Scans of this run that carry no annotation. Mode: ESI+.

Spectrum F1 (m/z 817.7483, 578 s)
800.6815 630
602.5201 447
600.5058 999
599.5024 532
574.4894 458
572.4745 441
546.4581 489
544.4440 386
522.4581 732
521.4540 584
520.4420 819
519.4387 698
518.4278 628
517.4243 465

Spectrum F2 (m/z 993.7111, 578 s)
993.7030 892
976.8132 45
975.8398 45
975.7872 25
958.7952 25
925.7782 594
922.8519 22
847.6742 21
648.5156 38
643.5256 64
641.5110 26
631.5624 25
195.0371 999
116.9702 59

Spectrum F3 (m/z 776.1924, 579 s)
589.5198 26
587.5038 25
548.5401 49
538.5194 266
534.5231 20
520.5086 999
491.4079 30
479.4113 34
300.2906 67
282.2786 46

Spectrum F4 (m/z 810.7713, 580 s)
793.6909 54
617.1789 130
601.5198 50
587.5030 65
579.5344 155
561.4866 72
551.5030 999
545.4573 72
533.4588 53
523.4715 593
522.5255 87
519.4416 72
507.4395 122
505.4263 56

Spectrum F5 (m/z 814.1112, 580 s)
810.6686 999
797.6578 272
597.4897 265
579.5370 246
575.5052 371
569.4515 200
551.5083 509
534.5284 461
523.4698 412
521.4617 250
519.4330 438
517.4221 439
495.4380 282
467.4091 234

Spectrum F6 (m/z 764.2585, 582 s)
745.6299 86
603.5308 83
577.5173 267
575.5035 720
551.5013 76
549.4832 172
547.4703 778
521.4556 179
519.4401 675
495.4388 94
493.4258 209
491.4087 907
467.4088 999
465.3939 416

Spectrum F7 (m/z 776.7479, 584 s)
776.7421 999
758.6722 452
576.5058 616
548.4750 510
547.4714 250
538.5168 268
522.4605 434
520.5085 985
520.4437 434
519.4406 199
496.4445 739
495.4412 367
494.4283 371
493.4246 218

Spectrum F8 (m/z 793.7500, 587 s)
604.5369 444
578.5201 340
576.5049 999
575.5015 669
548.4737 809
547.4702 579
522.4584 520
521.4529 356
520.4425 949
519.4385 810
496.4417 771
495.4388 755
494.4269 603
493.4244 492

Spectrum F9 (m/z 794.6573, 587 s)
605.5418 288
577.5096 999
576.5069 824
549.4786 735
548.4753 633
523.4637 321
522.4594 313
521.4476 956
520.4443 902
519.4410 352
497.4464 788
496.4438 925
495.4359 725
494.4290 481

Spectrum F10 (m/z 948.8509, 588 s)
948.8501 738
931.8279 161
913.8214 612
649.5696 79
648.5598 67
633.5822 103
631.5670 999
629.5500 261
605.5491 170
604.5374 63
603.5339 702
601.5166 168
493.3889 96
491.3745 62

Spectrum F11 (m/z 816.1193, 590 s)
799.6796 613
601.5209 150
599.4998 744
577.5181 344
573.4921 363
571.4701 295
549.4883 224
545.4539 260
543.4413 374
534.5266 245
521.4550 425
519.4415 999
517.4248 390
495.4424 448

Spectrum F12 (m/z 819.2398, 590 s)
802.6980 415
602.5230 501
601.5188 638
575.5031 341
574.4922 366
573.4882 517
548.4756 327
547.4723 491
546.4609 372
545.4570 577
522.4595 601
521.4561 999
520.4454 449
519.4412 803

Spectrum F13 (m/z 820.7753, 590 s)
803.7035 470
603.5259 915
602.5228 704
577.5102 474
575.4954 756
574.4921 589
549.4792 613
548.4757 567
547.4648 789
546.4606 675
523.4633 983
522.4597 984
521.4506 999
520.4452 809

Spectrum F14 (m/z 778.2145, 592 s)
761.6513 293
743.6278 303
591.5378 485
589.5182 869
575.4984 267
563.5096 324
563.4930 257
561.4869 981
519.4326 352
507.4395 703
505.4269 526
493.4253 949
481.4263 398
479.4159 999

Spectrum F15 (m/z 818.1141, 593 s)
801.6961 284
783.6856 86
603.5341 116
601.5191 679
575.5031 340
573.4877 773
549.4880 112
547.4722 470
545.4567 844
523.4720 653
521.4562 999
519.4410 709
517.4244 100
261.2218 73

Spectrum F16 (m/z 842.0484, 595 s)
827.7091 999
825.7010 259
809.7098 192
599.5037 739
597.4897 198
571.4764 233
561.4847 139
549.4858 324
547.4756 146
545.4524 383
525.4687 146
523.4769 173
495.4392 152
261.2231 188

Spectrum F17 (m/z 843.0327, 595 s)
825.6953 997
603.5350 379
599.5031 643
597.4862 826
575.5045 479
571.4694 358
569.5079 326
569.4548 582
547.4727 999
545.4559 912
543.4384 463
523.4729 858
521.4553 805
495.4407 630

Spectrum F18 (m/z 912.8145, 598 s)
895.7379 999
877.7299 52
639.4928 21
615.4966 116
613.4826 362
603.5334 164
601.5176 98
331.2255 21
275.2008 78
59.0646 126

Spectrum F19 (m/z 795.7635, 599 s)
606.5540 183
578.5216 924
577.5185 536
552.5067 224
550.4905 964
549.4870 617
524.4752 584
523.4698 386
522.4596 999
521.4556 796
496.4436 879
495.4407 683
494.4298 215
493.4258 134

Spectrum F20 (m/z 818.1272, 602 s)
801.6981 229
603.5361 47
601.5167 648
577.5264 55
575.5030 295
573.4885 509
551.5078 40
549.4868 104
547.4705 519
545.4549 496
523.4749 306
521.4554 999
519.4415 733
121.1024 46

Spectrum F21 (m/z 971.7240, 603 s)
971.7302 962
954.8221 31
954.7552 69
911.7122 73
698.5226 50
672.4468 32
650.5203 46
626.5227 108
625.5201 72
624.5067 115
623.4983 68
575.5009 36
195.0358 999
116.9692 67

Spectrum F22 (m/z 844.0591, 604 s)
827.7123 417
826.7135 189
601.5186 304
599.5051 723
577.5195 222
575.5081 232
573.4915 440
571.4712 356
549.4886 397
547.4703 999
545.4572 337
537.4877 550
523.4726 902
509.4559 462

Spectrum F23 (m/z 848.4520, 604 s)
831.7336 383
603.5240 747
602.5210 658
601.5174 193
577.5080 688
576.5045 683
575.4942 806
574.4896 687
573.4864 228
551.4920 875
550.4886 999
549.4791 973
548.4739 814
547.4703 366

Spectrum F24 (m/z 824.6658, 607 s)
824.6667 999
579.5172 74
578.5165 50
577.5153 59
565.5125 44
564.5038 38
552.5036 35
551.4944 124
550.4854 68
549.4802 64
526.4822 45
525.4767 106
524.4731 91
523.4647 71

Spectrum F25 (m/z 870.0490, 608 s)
853.7307 860
829.7288 530
625.5380 350
597.4867 696
575.5004 648
573.4902 999
551.4982 449
549.4857 707
523.4885 688
523.4512 370
265.2720 359
264.2640 400
263.2570 563
262.2517 366

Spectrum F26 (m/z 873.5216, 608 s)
856.7429 897
838.7339 208
602.5189 575
601.5181 405
600.5042 926
599.5007 821
578.5195 495
577.5167 395
576.5029 999
575.4995 980
574.4885 745
573.4854 580
263.2371 118
261.2216 98

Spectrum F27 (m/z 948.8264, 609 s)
931.7750 898
913.7651 68
675.5351 107
653.5456 115
651.5343 878
649.5191 891
627.5342 241
625.5186 122
601.5184 999
599.5023 190
575.5025 126
339.2889 84
337.2730 59
313.2525 127

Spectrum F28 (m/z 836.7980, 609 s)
591.5267 308
577.5109 916
576.5073 724
575.5036 260
565.5100 354
564.5065 305
563.4960 999
562.4915 751
561.4882 273
549.4819 276
539.4949 738
538.4916 755
537.4829 784
536.4758 503

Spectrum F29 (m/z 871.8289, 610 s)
855.7397 377
854.7294 324
601.5158 233
600.5060 155
599.5029 748
598.4922 243
597.4850 103
577.5175 270
576.5049 221
575.5029 999
574.4891 318
573.4868 559
550.4893 137
549.4848 105

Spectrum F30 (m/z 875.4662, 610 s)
858.7534 744
840.7401 99
604.5279 185
603.5252 206
602.5148 772
601.5098 783
600.5057 360
580.5273 197
579.5251 271
578.5146 907
577.5095 999
576.5030 861
575.4957 558
574.4898 250

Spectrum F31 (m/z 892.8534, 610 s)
892.8447 999
877.7240 103
875.7652 12
874.8504 22
636.6261 19
621.4865 11
614.6199 11
612.6070 185
610.5919 13
605.5490 24
577.5178 47
575.5012 11
264.2686 21
262.2534 153

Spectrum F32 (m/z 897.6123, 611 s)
880.7480 416
624.5073 645
623.5040 262
601.5192 96
600.5078 193
599.5039 145
598.4911 117
578.5220 101
576.5063 213
575.5046 125
552.5064 999
551.5032 655
550.4895 73
311.2366 104

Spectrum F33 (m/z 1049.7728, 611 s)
1049.7704 662
954.7557 131
903.7463 28
195.0364 999
116.9692 50

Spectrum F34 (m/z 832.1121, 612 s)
605.5497 265
577.5152 896
575.5048 59
551.4996 523
550.4880 84
549.4839 999
523.4688 839
521.4517 340
313.2726 103
285.2431 61
265.2519 164
247.2408 71
239.2369 168
211.2053 159

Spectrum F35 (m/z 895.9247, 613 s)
892.8768 280
882.7559 991
878.7065 278
827.7034 333
613.6104 568
613.4265 280
601.5142 281
600.5026 287
599.4924 439
551.4982 999
550.4871 485
549.4962 344
264.2688 563
262.2590 323

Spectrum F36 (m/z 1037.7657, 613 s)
1037.7764 999
977.7580 20
815.6073 28
814.5964 28
195.0360 863
152.9934 24
134.9777 40
116.9698 69

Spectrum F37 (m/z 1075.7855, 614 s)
1075.7921 701
881.7515 38
853.7117 29
195.0358 999
116.9687 78

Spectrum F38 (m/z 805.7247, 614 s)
805.7295 999
787.7235 16
605.5485 54
577.5194 465
551.5052 135
549.4888 779
523.4722 760
521.4586 71
265.2525 19

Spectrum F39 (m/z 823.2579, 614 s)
806.7311 37
606.5547 102
605.5511 65
578.5236 740
577.5200 612
552.5073 177
551.5034 146
550.4916 999
549.4880 965
524.4762 758
523.4731 809
522.4606 116
521.4570 108
265.2534 26

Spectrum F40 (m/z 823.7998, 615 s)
821.1501 42
806.7325 68
606.5539 196
605.5502 67
578.5215 847
577.5179 529
552.5059 314
551.5012 201
550.4901 999
549.4863 745
524.4741 831
523.4711 675
522.4604 231
521.4573 139

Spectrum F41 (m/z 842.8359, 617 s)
842.8306 999
825.7183 43
614.6193 36
599.5034 17
588.6090 15
586.5934 127
577.5064 9
560.5720 24
559.4839 10
558.5614 20
538.4901 8
364.3589 15
264.2683 118
236.2360 51

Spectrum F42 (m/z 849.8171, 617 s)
847.0798 55
832.7457 139
604.5365 508
603.5334 289
578.5192 512
577.5165 367
576.5046 999
575.5008 702
552.5042 596
551.5001 448
550.4882 768
549.4854 613
548.4747 237
547.4709 135

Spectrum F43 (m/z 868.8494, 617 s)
868.8474 999
866.0641 5
853.7269 54
614.6235 17
612.6072 129
597.4907 5
586.5912 61
584.5759 29
392.3902 6
364.3570 5
264.2693 64
262.2541 133
236.2372 11

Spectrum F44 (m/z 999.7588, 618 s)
999.7525 601
982.6880 22
939.7412 51
905.7490 25
874.7893 25
841.7170 26
615.5394 45
613.5200 28
599.5012 25
195.0358 999
116.9685 59

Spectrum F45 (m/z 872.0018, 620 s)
857.7674 431
857.7397 218
854.7388 154
614.6126 143
601.5203 999
599.5035 407
598.4841 136
577.5242 426
576.5091 141
575.5074 709
574.4900 226
573.4869 323
527.4828 193
313.2694 133

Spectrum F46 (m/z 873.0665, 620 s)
855.7465 296
837.7366 30
601.5197 277
600.5085 28
599.5038 693
577.5201 209
576.5056 60
575.5045 999
574.4960 30
573.4872 408
551.5040 134
313.2746 32
263.2373 32
261.2212 26

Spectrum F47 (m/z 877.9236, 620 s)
875.0060 54
860.7705 282
606.5446 116
605.5418 138
604.5300 795
603.5268 852
602.5232 441
601.5200 85
580.5287 597
579.5256 744
578.5161 999
577.5109 960
576.5074 551
575.5021 159

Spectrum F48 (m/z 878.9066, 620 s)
861.7724 229
607.5463 64
606.5430 118
605.5328 552
604.5291 771
603.5256 544
602.5222 203
581.5319 361
580.5284 635
579.5211 890
578.5147 999
577.5104 664
576.5059 275
575.5004 73

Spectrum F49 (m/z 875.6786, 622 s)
873.0107 65
858.7614 399
840.7509 79
604.5352 352
603.5358 233
602.5207 999
601.5169 696
578.5201 876
577.5165 702
576.5048 948
575.5016 769
574.4908 152
573.4877 81
263.2376 89

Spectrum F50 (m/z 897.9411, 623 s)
894.7582 999
881.7561 271
880.7462 423
615.4953 383
602.5260 387
601.5211 611
600.5073 799
599.5031 632
598.4937 249
577.5168 293
576.5035 360
552.5051 311
264.2664 284
262.2566 374

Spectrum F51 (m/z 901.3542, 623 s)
884.7776 268
883.7743 102
866.7671 42
628.5379 49
627.5349 46
606.5526 49
605.5497 57
604.5365 518
603.5331 797
602.5209 702
601.5175 999
600.5069 172
599.5034 205
263.2376 41

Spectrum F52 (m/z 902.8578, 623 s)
885.7795 571
867.7708 106
629.5427 105
628.5377 75
607.5550 102
606.5535 98
605.5392 653
604.5363 705
603.5248 999
602.5204 941
601.5143 580
600.5067 291
599.5035 93
579.5251 62

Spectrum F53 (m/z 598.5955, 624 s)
598.5927 999
563.4957 8
378.3732 18
314.2827 9
312.2601 35
311.2579 12
262.2517 130
252.2693 98
250.2813 8
250.2528 344
248.2357 40
135.1194 9
95.0899 18
67.0552 9

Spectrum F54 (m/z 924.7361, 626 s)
907.7754 435
651.5345 522
627.5342 122
625.5188 424
623.5036 344
603.5342 608
601.5181 143
591.5331 102
589.5175 121
579.5344 999
577.5190 632
575.5037 101
313.2563 117
311.2375 83

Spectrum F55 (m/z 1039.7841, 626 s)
1039.7843 999
986.7589 68
921.8113 21
905.7610 24
881.7526 146
757.7396 22
651.5105 18
639.5358 17
611.5105 19
591.5461 25
591.5139 22
195.0366 829
116.9686 42

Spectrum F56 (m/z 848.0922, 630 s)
831.7375 61
603.5318 327
602.5148 146
591.5268 62
577.5209 368
575.5043 999
574.4844 101
565.5167 76
552.5125 70
551.5037 390
550.4897 147
549.4865 871
548.4733 83
547.4736 129

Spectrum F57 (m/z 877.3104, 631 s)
860.7774 41
859.7722 24
606.5515 32
605.5495 49
604.5378 473
603.5333 804
580.5374 73
579.5325 117
578.5210 579
577.5173 999
576.5067 113
575.5029 171
265.2528 42

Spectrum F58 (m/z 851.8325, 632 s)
849.0858 24
834.7623 29
606.5541 179
605.5508 72
580.5378 48
579.5338 26
578.5223 999
577.5194 599
552.5067 637
551.5036 413
550.4918 234
549.4885 128
265.2531 20
239.2379 21

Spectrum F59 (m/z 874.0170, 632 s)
856.7460 209
606.5561 232
603.5311 137
601.5206 256
600.5036 207
591.5288 145
578.5209 999
577.5176 849
576.5057 440
575.5012 473
574.4911 145
552.5041 672
551.4996 479
550.4886 221

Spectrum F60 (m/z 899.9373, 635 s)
882.7607 378
617.5479 472
605.5464 169
604.5370 167
603.5311 999
602.5198 679
601.5172 568
600.5037 596
599.5007 308
593.5456 237
591.5317 940
589.5190 313
577.5168 444
265.2530 168

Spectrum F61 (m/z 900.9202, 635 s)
883.7751 188
865.7623 23
627.5341 55
605.5480 44
603.5341 626
601.5186 999
599.5030 137
579.5329 54
577.5198 32
263.2369 21

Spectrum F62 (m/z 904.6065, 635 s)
887.7969 262
631.5585 97
630.5524 56
607.5547 447
606.5529 460
605.5398 920
604.5363 999
603.5284 721
602.5218 490
601.5189 199
577.5115 44
576.5065 44
575.5027 55
265.2525 45

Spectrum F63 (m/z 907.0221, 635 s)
889.8045 126
633.5693 57
632.5667 46
609.5647 176
608.5602 262
607.5505 768
606.5458 999
605.5400 922
604.5344 618
603.5272 310
602.5222 133
601.5199 31
577.5115 61
576.5065 60

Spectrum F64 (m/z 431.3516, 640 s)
403.3513 78
237.0839 999
206.1257 73
205.1232 58
195.0372 741
192.1108 53
177.0916 55
167.0978 135
167.0716 116
166.0951 389
165.0918 412
164.1157 69
163.1124 50
116.9694 266

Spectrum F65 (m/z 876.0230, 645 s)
858.7583 158
857.7303 273
604.5372 167
603.5347 183
602.5222 788
601.5180 299
591.4338 48
578.5221 637
577.5192 514
576.5064 999
575.5032 509
443.3865 42
441.3706 82
165.0911 53

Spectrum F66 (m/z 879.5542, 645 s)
877.0314 39
862.7919 47
634.5837 50
608.5673 41
606.5532 999
605.5497 657
580.5363 823
579.5331 590
578.5218 928
577.5183 702
552.5070 32
550.4911 53
549.4877 26
265.2534 31

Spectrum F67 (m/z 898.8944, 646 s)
898.8910 899
883.7710 303
881.7585 386
863.7507 48
627.5385 104
625.5226 95
616.6384 217
614.6243 174
603.5351 133
601.5189 999
599.5031 779
577.5176 114
551.5397 122
264.2690 129

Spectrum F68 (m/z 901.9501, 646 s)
898.7842 25
884.7794 186
866.7676 30
841.7065 195
628.5359 22
605.5463 23
604.5378 531
603.5337 332
602.5225 999
601.5189 517
600.5049 62
599.5033 42
563.4095 22
265.2530 22

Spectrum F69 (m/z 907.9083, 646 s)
890.8152 84
634.5817 180
633.5755 126
610.5750 86
609.5723 110
608.5603 836
607.5565 999
606.5483 960
605.5424 906
604.5386 455
603.5329 135
579.5255 62
578.5215 175
577.5163 123

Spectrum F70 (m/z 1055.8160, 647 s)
1055.8134 950
995.7969 30
962.8170 283
909.7816 25
799.7489 25
773.6922 20
772.7112 23
601.5240 22
195.0365 999
116.9693 55

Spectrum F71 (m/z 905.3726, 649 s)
888.8109 70
632.5710 114
631.5676 81
608.5693 129
607.5681 110
606.5538 850
605.5500 999
604.5392 697
603.5355 739
578.5235 79
577.5201 70
576.5081 40
575.5049 33
265.2542 42

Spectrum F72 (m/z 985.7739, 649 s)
982.7008 126
968.8652 999
925.7532 170
688.6258 698
687.6191 709
686.6119 666
685.6064 498
684.5982 216
605.5503 636
604.5341 202
603.5324 733
602.5177 345
601.5132 357
600.5074 161

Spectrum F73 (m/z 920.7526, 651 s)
647.5903 174
633.5765 201
621.5739 999
620.5696 832
619.5617 790
618.5542 371
617.5499 134
607.5568 331
606.5536 318
605.5452 682
604.5388 402
603.5344 158
593.5415 114
591.5331 196

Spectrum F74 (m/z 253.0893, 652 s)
253.0894 99
195.0367 999
152.9897 34
134.9794 80
116.9692 932
114.9531 44
88.9386 37
59.0649 520

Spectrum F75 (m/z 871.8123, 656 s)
871.8066 999
854.7277 45
853.7255 25
615.4972 139
601.5186 57
600.5067 24
591.5707 103
589.5525 149
589.4808 79
577.5178 83
576.5057 25
574.4915 47
573.4879 26
277.2173 28

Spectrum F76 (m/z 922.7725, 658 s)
922.7727 999
871.7377 121
747.6122 106
635.5875 84
634.5844 75
623.5874 83
622.5833 74
621.5727 135
620.5680 87
615.4965 154
594.5535 55
593.5408 72
589.4800 115
577.5157 202

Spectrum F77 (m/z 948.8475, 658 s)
897.7534 596
773.6254 782
649.6042 236
648.5952 199
633.5751 132
631.4908 163
620.5659 137
619.5618 121
615.4969 999
603.5336 877
531.4055 131
493.3887 117
491.3736 218
59.0644 431

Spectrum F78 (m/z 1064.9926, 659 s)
1064.9882 999
826.7673 16
810.7633 20
808.7506 161
802.7658 17
800.7457 15
786.7679 46
784.7509 140
782.7348 132
778.7668 17
760.7520 143
758.7359 12
522.5249 37
504.5128 19

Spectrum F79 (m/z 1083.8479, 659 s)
1083.8352 697
1067.0062 38
1064.9866 85
937.8165 36
827.7678 33
808.7526 85
801.7320 53
800.7687 26
784.7689 70
782.7287 52
760.7462 25
522.5204 40
195.0361 999
116.9692 58

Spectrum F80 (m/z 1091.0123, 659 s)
1091.0049 999
836.7867 19
834.7675 49
828.7844 14
826.7648 24
812.7861 27
810.7679 110
808.7531 221
786.7662 168
784.7560 28
758.7361 23
563.5039 14
522.5214 24
504.5114 20

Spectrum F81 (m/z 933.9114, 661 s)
660.5995 392
659.5967 191
636.6000 483
635.5999 290
634.5830 999
633.5798 717
632.5684 654
631.5653 409
606.5518 521
605.5496 354
604.5368 756
603.5335 540
576.5062 330
575.5031 224

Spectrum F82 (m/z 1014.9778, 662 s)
1014.9763 999
804.7776 32
786.7684 245
778.7628 28
776.7484 72
760.7531 231
758.7377 449
750.7322 37
732.7226 258
730.7056 16
540.5336 26
522.5239 73
504.5128 49
494.4929 16

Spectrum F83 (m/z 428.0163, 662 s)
400.3644 88
346.2908 101
318.2475 69
219.1410 69
205.1205 159
203.1060 104
191.1106 130
177.0934 148
175.1137 90
166.0960 293
165.0919 999
164.0839 68
163.1117 92
149.0967 86

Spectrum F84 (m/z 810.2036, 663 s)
810.2051 860
616.1765 999
565.5189 31
557.1629 28
551.5059 54
537.4877 137
523.4745 28

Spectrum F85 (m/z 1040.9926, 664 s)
1040.9928 999
989.8489 31
812.7842 30
804.7805 34
802.7639 75
786.7699 229
784.7541 462
778.7636 36
776.7485 52
760.7542 250
758.7388 348
540.5349 24
522.5249 71
504.5143 47

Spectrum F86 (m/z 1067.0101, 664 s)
1067.0085 999
828.7801 31
812.7846 59
810.7700 167
804.7817 79
802.7649 115
786.7701 474
784.7543 659
782.7404 24
548.5412 21
540.5353 28
522.5251 78
520.5099 21
504.5136 53

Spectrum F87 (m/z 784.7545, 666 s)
784.7531 999
782.2668 11
584.5781 7
546.5250 5
528.5141 25
520.5101 6
504.5106 8
502.4982 179
500.4815 12
280.2641 15
264.2693 225
262.2534 28
236.2374 7

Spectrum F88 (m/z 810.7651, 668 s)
810.7679 999
617.1816 110
616.1776 31
565.5215 44
551.5051 59
537.4882 167
530.5300 31
528.5134 81
526.4971 11
523.4730 31
509.4560 13
264.2688 105
262.2539 40
236.2380 13

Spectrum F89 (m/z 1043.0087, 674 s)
1043.0090 999
1039.6974 15
814.8011 24
804.7801 109
788.7847 41
786.7700 642
778.7645 87
760.7544 517
758.7387 45
548.5402 16
540.5359 36
522.5246 99
504.5133 65
266.2841 16

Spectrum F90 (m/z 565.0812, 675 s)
565.0847 70
371.0553 999
353.0436 31
329.0079 172
310.9968 64
268.9506 36
195.0362 282
116.9697 36

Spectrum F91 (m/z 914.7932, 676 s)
914.7980 999
911.9037 8
617.5516 11
615.5306 18
601.5208 14
486.4312 304
485.4235 13
429.3737 109
428.3644 10
165.0919 168

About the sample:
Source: Homo sapiens
Run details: method: QTOF positive mode; material: white subcutaneous adipose tissue
Data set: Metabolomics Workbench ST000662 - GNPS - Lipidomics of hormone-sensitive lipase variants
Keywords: Metabolomics Workbench, ST000662, MS analysis
Accession: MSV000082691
